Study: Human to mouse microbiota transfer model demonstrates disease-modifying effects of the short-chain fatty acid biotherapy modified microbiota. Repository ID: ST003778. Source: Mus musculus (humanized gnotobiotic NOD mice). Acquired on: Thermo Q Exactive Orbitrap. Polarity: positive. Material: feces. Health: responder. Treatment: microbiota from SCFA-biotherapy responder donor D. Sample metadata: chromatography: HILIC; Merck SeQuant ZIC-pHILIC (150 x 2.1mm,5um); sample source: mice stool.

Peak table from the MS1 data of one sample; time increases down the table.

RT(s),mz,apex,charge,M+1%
826,274.1041,4.7e6,-,-
826,314.1091,2.3e6,-,-
826,170.0819,2.1e6,-,-
826,184.0723,1.8e6,-,-
826,226.1079,1.1e6,-,-
827,150.0765,2.2e6,-,-
827,340.1510,1.2e6,-,-
827,375.1522,1.1e6,-,-
828,300.1675,1.4e6,-,-
828,260.0884,1.3e6,-,-
829,277.1035,2.4e6,-,-
829,260.1722,1.2e6,-,-
830,286.0539,3.3e6,-,-
830,138.0552,1.5e6,-,-
830,217.1065,1.2e6,-,-
830,210.0403,1.2e6,-,-
831,264.0719,3.3e6,-,-
831,121.0687,1.1e6,-,-
832,227.1396,2.7e6,-,-
832,433.2055,1.3e6,-,-
832,476.2357,1.2e6,-,-
832,375.1767,1.1e6,-,-
833,417.1987,3.4e6,-,-
833,187.1082,2.5e6,-,-
833,362.1383,1.4e6,-,-
833,306.1368,1.1e6,-,-
833,208.0821,1.1e6,-,-
834,274.1880,3.6e6,-,-
834,230.1127,3.5e6,-,-
834,148.0972,3.2e6,-,-
834,294.1061,1.4e6,-,-
834,383.1206,1.4e6,-,-
835,316.1505,5.4e6,-,-
835,322.1765,4.4e6,-,-
835,132.1022,4.0e6,-,-
835,173.0926,1.9e6,-,-
835,257.1251,1.7e6,-,-
835,329.1317,1.4e6,-,-
835,191.1033,1.3e6,-,-
835,192.0872,2.8e6,-,-
835,282.1199,1.8e6,-,-
836,250.1291,2.9e6,-,-
836,288.1063,2.9e6,-,-
836,313.1761,2.5e6,1,21
836,178.1080,2.0e6,-,-
836,403.1950,1.6e6,-,-
837,373.1727,3.5e6,-,-
837,283.1646,1.7e6,-,-
837,308.1549,1.5e6,-,-
837,229.0822,1.3e6,-,-
839,258.1333,1.8e6,-,-
839,352.1728,1.5e6,-,-
839,86.0602,1.2e6,-,-
840,232.0822,2.6e6,-,-
840,205.0690,1.4e6,-,-
841,226.0828,3.1e6,-,-
841,130.0977,3.1e6,-,-
841,218.1028,1.7e6,-,-
841,312.1557,1.3e6,-,-
841,319.1629,1.3e6,-,-
842,162.1129,1.9e6,-,-
842,387.1883,1.2e6,-,-
843,208.6114,1.9e6,-,-
845,250.0927,1.5e6,-,-
845,344.1557,1.3e6,-,-
845,314.1239,1.2e6,-,-
845,246.1817,3.6e6,1,14
845,278.0641,3.1e6,-,-
845,271.1418,1.6e6,-,-
846,178.0716,2.5e6,-,-
846,369.1886,1.7e6,-,-
846,460.2042,1.4e6,-,-
847,238.0716,5.3e6,-,-
847,416.2146,3.2e6,1,12
847,223.0931,1.5e6,-,-
848,236.1135,5.0e6,-,-
848,209.0927,4.1e6,-,-
848,230.1233,2.7e6,-,-
848,261.1448,1.8e6,-,-
849,474.1742,2.2e6,-,-
849,246.1089,2.1e6,-,-
849,233.0640,1.6e6,-,-
849,245.0761,1.2e6,-,-
849,368.1552,1.2e6,-,-
850,219.1345,5.8e6,1,11
850,276.1926,2.7e6,-,-
850,434.1920,1.1e6,-,-
851,189.0876,1.8e6,-,-
851,337.1611,1.3e6,-,-
851,343.1500,1.2e6,-,-
851,228.1083,1.1e6,-,-
852,210.0977,1.4e6,-,-
852,341.1021,1.3e6,-,-
853,313.1379,1.5e6,-,-
854,241.1185,1.5e6,-,-
854,331.0455,1.3e6,-,-
855,263.1243,3.8e6,-,-
855,290.1357,3.4e6,1,19
855,154.0979,1.6e6,-,-
855,254.1504,1.3e6,-,-
